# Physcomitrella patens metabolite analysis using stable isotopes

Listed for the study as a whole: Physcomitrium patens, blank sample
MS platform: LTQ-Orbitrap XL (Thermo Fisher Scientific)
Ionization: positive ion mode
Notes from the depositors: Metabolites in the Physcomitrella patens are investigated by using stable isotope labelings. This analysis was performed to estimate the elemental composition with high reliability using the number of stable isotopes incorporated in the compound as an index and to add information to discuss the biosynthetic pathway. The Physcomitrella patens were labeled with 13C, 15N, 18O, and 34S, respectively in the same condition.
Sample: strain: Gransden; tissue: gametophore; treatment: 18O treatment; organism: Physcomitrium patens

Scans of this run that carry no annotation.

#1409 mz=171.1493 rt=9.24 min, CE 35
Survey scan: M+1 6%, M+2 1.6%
Ion m/z | 89.114 | 153.094
Rel. Int. | 100 | 8

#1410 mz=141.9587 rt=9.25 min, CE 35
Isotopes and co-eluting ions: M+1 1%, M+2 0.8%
Ion m/z | 98.049 | 113.995
Rel. Int. | 100 | 10

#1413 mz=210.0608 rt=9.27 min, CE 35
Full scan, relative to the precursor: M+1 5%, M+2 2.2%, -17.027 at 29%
Ion m/z | 192.973 | 175.020 | 193.968
Rel. Int. | 100 | 10 | 7

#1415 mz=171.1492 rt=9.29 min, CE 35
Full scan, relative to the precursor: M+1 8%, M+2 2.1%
Ion m/z | 89.103 | 72.067
Rel. Int. | 100 | 19

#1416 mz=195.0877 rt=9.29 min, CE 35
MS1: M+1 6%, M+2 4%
Ion m/z | 138.074 | 177.112 | 89.024 | 133.069 | 179.007 | 154.083 | 151.185
Rel. Int. | 100 | 43 | 11 | 10 | 6 | 4 | 3

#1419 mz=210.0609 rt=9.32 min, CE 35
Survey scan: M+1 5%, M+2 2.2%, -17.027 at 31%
Ion m/z | 192.828 | 174.999 | 194.077
Rel. Int. | 100 | 7 | 6

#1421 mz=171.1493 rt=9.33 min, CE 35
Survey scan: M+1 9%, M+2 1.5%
Ion m/z | 89.126 | 72.051 | 153.033
Rel. Int. | 100 | 13 | 8

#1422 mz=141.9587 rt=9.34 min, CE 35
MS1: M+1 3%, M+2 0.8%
Ion m/z | 98.050 | 113.996
Rel. Int. | 100 | 11

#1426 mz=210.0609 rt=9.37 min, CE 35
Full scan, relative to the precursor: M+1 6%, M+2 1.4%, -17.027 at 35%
Ion m/z | 192.784 | 194.043 | 174.985
Rel. Int. | 100 | 8 | 7

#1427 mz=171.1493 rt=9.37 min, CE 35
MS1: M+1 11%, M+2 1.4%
Ion m/z | 89.119 | 72.081 | 153.178
Rel. Int. | 100 | 16 | 8

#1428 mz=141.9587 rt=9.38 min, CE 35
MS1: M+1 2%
Ion m/z | 98.027 | 114.084
Rel. Int. | 100 | 12

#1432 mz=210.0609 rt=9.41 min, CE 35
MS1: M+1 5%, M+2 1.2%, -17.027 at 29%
Ion m/z | 192.958 | 192.139 | 194.004 | 175.035
Rel. Int. | 100 | 35 | 11 | 10

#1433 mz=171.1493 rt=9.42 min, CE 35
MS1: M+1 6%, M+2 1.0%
Ion m/z | 72.102 | 153.083 | 135.092 | 130.173 | 109.122 | 149.990 | 127.102
Rel. Int. | 100 | 42 | 7 | 6 | 4 | 4 | 4

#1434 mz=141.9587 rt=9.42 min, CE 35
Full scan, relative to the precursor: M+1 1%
Ion m/z | 98.022 | 114.154
Rel. Int. | 100 | 10

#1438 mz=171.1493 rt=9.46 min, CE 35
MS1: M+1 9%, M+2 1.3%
Ion m/z | 153.169 | 130.058 | 129.130 | 143.051 | 98.992 | 127.100 | 158.819 | 114.123 | 97.110
Rel. Int. | 100 | 17 | 12 | 12 | 5 | 5 | 4 | 3 | 3

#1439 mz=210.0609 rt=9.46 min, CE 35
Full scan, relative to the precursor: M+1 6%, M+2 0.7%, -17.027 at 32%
Ion m/z | 192.970 | 192.132 | 194.083 | 174.954
Rel. Int. | 100 | 33 | 14 | 9

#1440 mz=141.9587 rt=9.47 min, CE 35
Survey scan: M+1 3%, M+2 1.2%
Ion m/z | 98.020
Rel. Int. | 100

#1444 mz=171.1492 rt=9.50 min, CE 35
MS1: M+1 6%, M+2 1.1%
Ion m/z | 89.104 | 153.062
Rel. Int. | 100 | 9

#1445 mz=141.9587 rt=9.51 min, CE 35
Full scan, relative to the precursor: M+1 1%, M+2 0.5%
Ion m/z | 98.050 | 113.995
Rel. Int. | 100 | 11

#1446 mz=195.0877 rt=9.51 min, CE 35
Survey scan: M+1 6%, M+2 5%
Ion m/z | 138.107 | 177.007 | 133.143 | 179.023
Rel. Int. | 100 | 42 | 10 | 4

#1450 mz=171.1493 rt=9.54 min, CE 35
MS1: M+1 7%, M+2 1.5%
Ion m/z | 153.118 | 101.140 | 130.160 | 125.168 | 143.079 | 139.146 | 147.910 | 126.117 | 83.098 | 156.029
Rel. Int. | 100 | 22 | 18 | 17 | 11 | 9 | 6 | 5 | 4 | 4

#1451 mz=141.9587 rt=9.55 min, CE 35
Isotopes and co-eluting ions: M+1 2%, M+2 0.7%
Ion m/z | 98.044 | 114.040
Rel. Int. | 100 | 11

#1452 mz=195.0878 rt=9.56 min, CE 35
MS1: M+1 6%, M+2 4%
Ion m/z | 177.007 | 133.061 | 89.118 | 179.165 | 154.063 | 135.170 | 149.147 | 166.922 | 107.052
Rel. Int. | 100 | 37 | 32 | 16 | 8 | 5 | 4 | 4 | 4

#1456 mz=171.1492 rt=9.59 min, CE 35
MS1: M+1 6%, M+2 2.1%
Ion m/z | 153.170 | 125.125 | 130.106 | 101.073 | 143.097 | 129.151 | 106.969 | 112.870 | 150.920 | 142.047
Rel. Int. | 100 | 19 | 17 | 14 | 13 | 5 | 5 | 5 | 4 | 4

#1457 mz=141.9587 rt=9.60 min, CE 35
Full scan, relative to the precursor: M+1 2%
Ion m/z | 97.988 | 114.009
Rel. Int. | 100 | 10

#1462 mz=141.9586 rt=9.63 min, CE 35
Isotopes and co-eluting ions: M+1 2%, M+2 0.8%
Ion m/z | 98.025 | 114.006
Rel. Int. | 100 | 11

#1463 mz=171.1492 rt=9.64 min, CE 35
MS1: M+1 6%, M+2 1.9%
Ion m/z | 153.148 | 135.124 | 125.121 | 143.148 | 130.172 | 113.011 | 100.995 | 141.064 | 150.163 | 128.978
Rel. Int. | 100 | 20 | 19 | 14 | 12 | 6 | 6 | 5 | 4 | 4

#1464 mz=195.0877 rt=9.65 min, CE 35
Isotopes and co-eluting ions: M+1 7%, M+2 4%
Ion m/z | 138.110 | 177.087 | 133.054 | 153.967 | 178.940 | 151.120 | 149.133
Rel. Int. | 100 | 41 | 12 | 4 | 4 | 4 | 4

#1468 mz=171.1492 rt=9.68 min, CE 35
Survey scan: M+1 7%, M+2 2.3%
Ion m/z | 89.122 | 153.169
Rel. Int. | 100 | 11

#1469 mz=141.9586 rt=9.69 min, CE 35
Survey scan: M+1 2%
Ion m/z | 98.021 | 113.985
Rel. Int. | 100 | 11

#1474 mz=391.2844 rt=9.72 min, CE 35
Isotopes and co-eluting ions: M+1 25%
Ion m/z | 149.009 | 278.813 | 166.988 | 259.966 | 260.712
Rel. Int. | 100 | 31 | 22 | 6 | 6

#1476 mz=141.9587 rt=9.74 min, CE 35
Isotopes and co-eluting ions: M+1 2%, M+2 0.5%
Ion m/z | 98.005 | 113.955
Rel. Int. | 100 | 10

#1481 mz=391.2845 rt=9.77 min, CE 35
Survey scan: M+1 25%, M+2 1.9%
Ion m/z | 149.112 | 279.054 | 166.967 | 260.046
Rel. Int. | 100 | 29 | 23 | 4

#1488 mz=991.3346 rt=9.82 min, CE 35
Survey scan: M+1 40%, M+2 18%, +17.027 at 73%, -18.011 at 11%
Ion m/z | 845.073
Rel. Int. | 100

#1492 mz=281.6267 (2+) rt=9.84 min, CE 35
Ion m/z | 217.171 | 273.127 | 208.618 | 304.294 | 250.118 | 130.143 | 185.682
Rel. Int. | 100 | 16 | 8 | 6 | 6 | 5 | 4

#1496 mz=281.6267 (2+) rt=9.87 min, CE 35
Ion m/z | 217.229 | 273.198 | 208.710 | 304.159 | 250.238 | 130.046 | 185.731 | 152.693 | 218.214
Rel. Int. | 100 | 16 | 10 | 7 | 6 | 6 | 5 | 3 | 3

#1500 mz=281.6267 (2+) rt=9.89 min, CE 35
Ion m/z | 217.216 | 273.222 | 304.197 | 250.184 | 130.030 | 208.603 | 185.729
Rel. Int. | 100 | 16 | 6 | 6 | 6 | 5 | 3

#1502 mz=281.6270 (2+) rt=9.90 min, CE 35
Ion m/z | 217.169 | 273.104 | 208.697 | 304.205 | 250.269 | 130.057 | 185.715 | 273.792 | 152.734
Rel. Int. | 100 | 12 | 10 | 7 | 6 | 6 | 5 | 4 | 3

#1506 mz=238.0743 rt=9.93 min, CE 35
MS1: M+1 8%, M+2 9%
Ion m/z | 219.996 | 202.058 | 222.933 | 221.054
Rel. Int. | 100 | 24 | 7 | 4

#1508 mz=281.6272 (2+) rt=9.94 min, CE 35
Ion m/z | 217.204 | 273.218 | 208.747 | 304.131 | 130.057 | 250.282 | 185.741
Rel. Int. | 100 | 20 | 9 | 7 | 5 | 5 | 5

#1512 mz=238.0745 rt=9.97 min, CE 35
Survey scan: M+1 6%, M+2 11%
Ion m/z | 220.044 | 202.092 | 223.028 | 221.033 | 120.082 | 222.119
Rel. Int. | 100 | 24 | 16 | 4 | 4 | 3

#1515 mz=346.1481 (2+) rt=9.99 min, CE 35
Ion m/z | 281.649 | 217.189 | 337.553 | 214.114 | 273.093 | 250.213
Rel. Int. | 100 | 26 | 7 | 5 | 4 | 3

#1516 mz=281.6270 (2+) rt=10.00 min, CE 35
Ion m/z | 217.133 | 273.073 | 208.674 | 250.154 | 304.179 | 130.074 | 265.134 | 134.173 | 185.619
Rel. Int. | 100 | 16 | 8 | 7 | 6 | 5 | 4 | 4 | 3

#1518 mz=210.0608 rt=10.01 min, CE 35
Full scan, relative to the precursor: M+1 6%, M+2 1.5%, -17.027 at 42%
Ion m/z | 192.835 | 174.931 | 194.025
Rel. Int. | 100 | 8 | 3

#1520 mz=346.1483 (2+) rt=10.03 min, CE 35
Ion m/z | 281.779 | 217.239 | 337.608 | 214.102 | 282.717 | 273.063
Rel. Int. | 100 | 26 | 5 | 5 | 3 | 3

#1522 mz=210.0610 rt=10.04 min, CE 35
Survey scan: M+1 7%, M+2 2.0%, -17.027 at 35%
Ion m/z | 192.887 | 175.126
Rel. Int. | 100 | 7

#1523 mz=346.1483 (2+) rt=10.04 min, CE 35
Ion m/z | 281.731 | 217.239 | 337.743 | 273.272 | 214.127
Rel. Int. | 100 | 22 | 6 | 4 | 3

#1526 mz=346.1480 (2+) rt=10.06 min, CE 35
Ion m/z | 281.777 | 217.239 | 337.594 | 273.162 | 250.255 | 214.097
Rel. Int. | 100 | 25 | 5 | 4 | 4 | 3

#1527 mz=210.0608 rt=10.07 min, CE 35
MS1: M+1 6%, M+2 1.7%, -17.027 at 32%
Ion m/z | 192.882 | 174.988
Rel. Int. | 100 | 8

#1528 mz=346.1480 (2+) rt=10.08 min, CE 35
Ion m/z | 281.770 | 217.236 | 337.612 | 273.221 | 214.210 | 250.218
Rel. Int. | 100 | 26 | 5 | 4 | 3 | 3

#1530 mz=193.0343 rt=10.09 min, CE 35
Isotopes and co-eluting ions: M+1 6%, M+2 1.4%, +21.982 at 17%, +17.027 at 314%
Ion m/z | 174.936 | 177.045 | 146.998 | 177.956
Rel. Int. | 100 | 17 | 8 | 7

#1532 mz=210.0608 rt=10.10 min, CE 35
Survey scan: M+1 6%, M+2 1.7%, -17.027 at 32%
Ion m/z | 192.887 | 174.957 | 191.077
Rel. Int. | 100 | 8 | 5

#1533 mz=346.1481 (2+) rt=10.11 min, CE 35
Ion m/z | 281.644 | 217.171 | 337.525 | 214.187 | 273.135 | 250.245
Rel. Int. | 100 | 25 | 5 | 4 | 4 | 3

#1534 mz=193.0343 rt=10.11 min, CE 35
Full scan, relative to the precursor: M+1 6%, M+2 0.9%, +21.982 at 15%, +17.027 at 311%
Ion m/z | 174.923 | 176.940 | 178.049 | 147.123
Rel. Int. | 100 | 16 | 8 | 5

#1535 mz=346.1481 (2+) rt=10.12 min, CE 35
Ion m/z | 281.745 | 217.249 | 337.758 | 273.239 | 250.257 | 214.177
Rel. Int. | 100 | 23 | 7 | 4 | 3 | 3

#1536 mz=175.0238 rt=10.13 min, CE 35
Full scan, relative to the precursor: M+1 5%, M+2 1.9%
Ion m/z | 147.085 | 156.995 | 129.073 | 88.078 | 122.028 | 130.088 | 158.181 | 131.142
Rel. Int. | 100 | 85 | 48 | 13 | 13 | 12 | 6 | 5

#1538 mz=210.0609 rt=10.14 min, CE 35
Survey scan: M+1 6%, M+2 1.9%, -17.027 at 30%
Ion m/z | 192.853 | 175.027 | 191.128
Rel. Int. | 100 | 8 | 6

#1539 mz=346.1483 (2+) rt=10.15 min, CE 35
Ion m/z | 281.689 | 217.150 | 337.590 | 273.188 | 214.104
Rel. Int. | 100 | 25 | 6 | 4 | 3

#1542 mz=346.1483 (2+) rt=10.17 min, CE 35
Ion m/z | 281.731 | 217.237 | 337.530 | 273.185 | 250.280
Rel. Int. | 100 | 27 | 5 | 4 | 3

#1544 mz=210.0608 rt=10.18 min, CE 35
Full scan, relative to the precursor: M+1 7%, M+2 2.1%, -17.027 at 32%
Ion m/z | 192.962 | 175.007 | 191.079
Rel. Int. | 100 | 10 | 9

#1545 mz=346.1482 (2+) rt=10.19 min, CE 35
Ion m/z | 281.681 | 217.199 | 337.617 | 273.068 | 214.152 | 250.148
Rel. Int. | 100 | 25 | 8 | 4 | 3 | 3

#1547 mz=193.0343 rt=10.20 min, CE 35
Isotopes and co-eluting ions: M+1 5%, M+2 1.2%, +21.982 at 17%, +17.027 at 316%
Ion m/z | 174.926 | 176.971 | 178.016 | 147.016 | 152.103
Rel. Int. | 100 | 34 | 15 | 6 | 4

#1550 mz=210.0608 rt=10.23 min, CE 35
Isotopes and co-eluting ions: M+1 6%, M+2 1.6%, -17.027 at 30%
Ion m/z | 193.003 | 192.170 | 191.048 | 174.989 | 194.040
Rel. Int. | 100 | 19 | 14 | 8 | 3

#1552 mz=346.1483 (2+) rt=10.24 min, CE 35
Ion m/z | 281.713 | 217.145 | 337.651 | 273.049
Rel. Int. | 100 | 24 | 7 | 4

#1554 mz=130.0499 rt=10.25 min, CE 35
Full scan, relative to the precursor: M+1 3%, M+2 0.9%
Ion m/z | 112.124 | 102.089 | 85.112 | 89.082 | 120.967 | 127.097
Rel. Int. | 100 | 81 | 17 | 16 | 13 | 8

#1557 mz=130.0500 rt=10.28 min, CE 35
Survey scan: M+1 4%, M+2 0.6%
Ion m/z | 84.102
Rel. Int. | 100

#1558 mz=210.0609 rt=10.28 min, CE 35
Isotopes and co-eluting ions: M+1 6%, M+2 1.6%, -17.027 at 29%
Ion m/z | 193.006 | 192.077 | 194.047 | 175.068
Rel. Int. | 100 | 20 | 9 | 6

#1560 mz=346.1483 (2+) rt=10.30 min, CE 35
Ion m/z | 281.685 | 217.211 | 337.551
Rel. Int. | 100 | 30 | 6

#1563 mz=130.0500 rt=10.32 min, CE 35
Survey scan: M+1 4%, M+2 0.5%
Ion m/z | 84.113
Rel. Int. | 100

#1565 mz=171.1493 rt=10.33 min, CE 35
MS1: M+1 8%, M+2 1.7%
Ion m/z | 89.097 | 153.115
Rel. Int. | 100 | 10

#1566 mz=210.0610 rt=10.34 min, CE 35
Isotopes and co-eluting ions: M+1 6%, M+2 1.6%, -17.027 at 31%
Ion m/z | 192.945 | 191.962 | 194.046 | 175.009
Rel. Int. | 100 | 33 | 16 | 7

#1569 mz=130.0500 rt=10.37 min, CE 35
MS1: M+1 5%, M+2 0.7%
Ion m/z | 84.108
Rel. Int. | 100

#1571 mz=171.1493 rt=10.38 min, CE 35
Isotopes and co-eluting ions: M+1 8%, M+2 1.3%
Ion m/z | 153.192 | 129.897 | 143.139 | 135.105 | 111.038 | 101.120 | 138.991 | 123.167 | 154.173 | 147.841
Rel. Int. | 100 | 31 | 20 | 15 | 10 | 9 | 8 | 6 | 5 | 3

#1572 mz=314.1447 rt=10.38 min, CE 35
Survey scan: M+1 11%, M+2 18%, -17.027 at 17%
Ion m/z | 135.037 | 295.699 | 278.771 | 286.100 | 117.013 | 272.866 | 268.128 | 277.840 | 298.711
Rel. Int. | 100 | 25 | 14 | 10 | 8 | 7 | 4 | 4 | 3

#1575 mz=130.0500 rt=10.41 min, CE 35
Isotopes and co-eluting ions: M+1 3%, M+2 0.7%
Ion m/z | 84.118
Rel. Int. | 100

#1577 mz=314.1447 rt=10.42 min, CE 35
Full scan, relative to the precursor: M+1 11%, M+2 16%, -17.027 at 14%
Ion m/z | 135.123 | 296.817 | 295.850 | 278.794 | 117.120 | 272.904 | 278.077 | 294.942 | 286.152 | 298.109
Rel. Int. | 100 | 80 | 26 | 20 | 9 | 7 | 5 | 5 | 4 | 3

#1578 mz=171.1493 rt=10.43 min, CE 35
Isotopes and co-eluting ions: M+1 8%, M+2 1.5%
Ion m/z | 153.170 | 135.150 | 73.079 | 101.018 | 130.039 | 125.129 | 57.074 | 127.114 | 138.961
Rel. Int. | 100 | 21 | 21 | 13 | 11 | 11 | 10 | 5 | 3

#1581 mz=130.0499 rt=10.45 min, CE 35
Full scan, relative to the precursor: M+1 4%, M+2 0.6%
Ion m/z | 84.115 | 102.181
Rel. Int. | 100 | 3

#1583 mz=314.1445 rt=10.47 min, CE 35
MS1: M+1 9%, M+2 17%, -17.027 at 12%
Ion m/z | 135.059 | 296.777 | 295.983 | 278.800 | 295.242 | 117.154 | 286.041 | 277.833 | 297.986 | 269.169
Rel. Int. | 100 | 79 | 37 | 18 | 12 | 11 | 8 | 8 | 5 | 4

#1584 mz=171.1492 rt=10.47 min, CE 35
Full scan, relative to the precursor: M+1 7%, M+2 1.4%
Ion m/z | 89.122 | 153.104
Rel. Int. | 100 | 12

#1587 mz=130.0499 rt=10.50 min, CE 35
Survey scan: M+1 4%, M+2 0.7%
Ion m/z | 84.105
Rel. Int. | 100

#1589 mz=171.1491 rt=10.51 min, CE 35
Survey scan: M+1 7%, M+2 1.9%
Ion m/z | 89.120 | 153.175 | 72.088
Rel. Int. | 100 | 18 | 15

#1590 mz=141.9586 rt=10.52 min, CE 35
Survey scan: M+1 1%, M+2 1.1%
Ion m/z | 98.013 | 114.127
Rel. Int. | 100 | 12

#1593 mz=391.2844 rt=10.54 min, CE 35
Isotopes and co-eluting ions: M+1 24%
Ion m/z | 149.000 | 279.088 | 166.959 | 260.005 | 260.839 | 373.022
Rel. Int. | 100 | 26 | 23 | 9 | 5 | 3

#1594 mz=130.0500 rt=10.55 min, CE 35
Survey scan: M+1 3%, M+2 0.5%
Ion m/z | 84.111
Rel. Int. | 100

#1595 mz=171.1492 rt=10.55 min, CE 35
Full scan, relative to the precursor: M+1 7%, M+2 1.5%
Ion m/z | 89.127 | 153.099
Rel. Int. | 100 | 33

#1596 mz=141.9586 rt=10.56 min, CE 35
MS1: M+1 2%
Ion m/z | 98.030 | 114.082
Rel. Int. | 100 | 11

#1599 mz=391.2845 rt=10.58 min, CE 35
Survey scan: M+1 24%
Ion m/z | 149.081 | 278.965 | 167.076
Rel. Int. | 100 | 31 | 24

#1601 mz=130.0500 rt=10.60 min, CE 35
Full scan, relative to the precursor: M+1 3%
Ion m/z | 102.081 | 112.081 | 86.021 | 109.144 | 113.115 | 100.122 | 98.102 | 95.103
Rel. Int. | 100 | 43 | 39 | 11 | 8 | 5 | 5 | 3

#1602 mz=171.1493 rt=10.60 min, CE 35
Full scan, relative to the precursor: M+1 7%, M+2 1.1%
Ion m/z | 153.114 | 111.087
Rel. Int. | 100 | 4

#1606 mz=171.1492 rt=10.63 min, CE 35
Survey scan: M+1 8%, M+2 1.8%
Ion m/z | 89.112 | 153.196
Rel. Int. | 100 | 47

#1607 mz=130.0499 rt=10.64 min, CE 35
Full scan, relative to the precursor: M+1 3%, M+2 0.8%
Ion m/z | 84.113
Rel. Int. | 100

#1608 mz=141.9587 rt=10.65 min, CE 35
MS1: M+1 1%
Ion m/z | 98.041 | 114.041
Rel. Int. | 100 | 10

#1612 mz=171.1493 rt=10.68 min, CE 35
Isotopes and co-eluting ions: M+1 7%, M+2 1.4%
Ion m/z | 89.104 | 153.104
Rel. Int. | 100 | 42

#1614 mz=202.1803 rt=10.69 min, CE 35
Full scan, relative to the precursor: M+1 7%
Ion m/z | 102.137 | 146.150 | 183.953 | 130.097
Rel. Int. | 100 | 9 | 4 | 4

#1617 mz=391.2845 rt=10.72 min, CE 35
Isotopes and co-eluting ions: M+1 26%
Ion m/z | 149.022 | 278.811 | 167.089
Rel. Int. | 100 | 33 | 20

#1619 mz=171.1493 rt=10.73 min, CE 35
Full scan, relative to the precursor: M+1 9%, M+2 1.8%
Ion m/z | 153.183 | 135.144 | 125.097 | 143.149 | 130.119 | 138.961 | 129.001 | 169.089
Rel. Int. | 100 | 9 | 8 | 7 | 7 | 5 | 4 | 3

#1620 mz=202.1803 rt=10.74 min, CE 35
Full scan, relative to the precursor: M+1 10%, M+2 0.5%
Ion m/z | 184.074 | 146.184 | 130.078 | 161.054 | 185.065 | 174.040 | 160.015 | 156.003 | 157.999 | 88.078
Rel. Int. | 100 | 85 | 57 | 52 | 31 | 22 | 15 | 11 | 10 | 6

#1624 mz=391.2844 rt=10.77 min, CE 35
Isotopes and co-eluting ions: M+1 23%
Ion m/z | 149.152 | 278.973 | 166.951 | 260.182 | 260.848 | 327.328
Rel. Int. | 100 | 32 | 18 | 7 | 5 | 3

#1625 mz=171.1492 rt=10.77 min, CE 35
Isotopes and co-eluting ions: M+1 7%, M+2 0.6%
Ion m/z | 153.083 | 111.132 | 73.062 | 142.912 | 129.965 | 125.073 | 99.106
Rel. Int. | 100 | 11 | 7 | 6 | 5 | 4 | 3
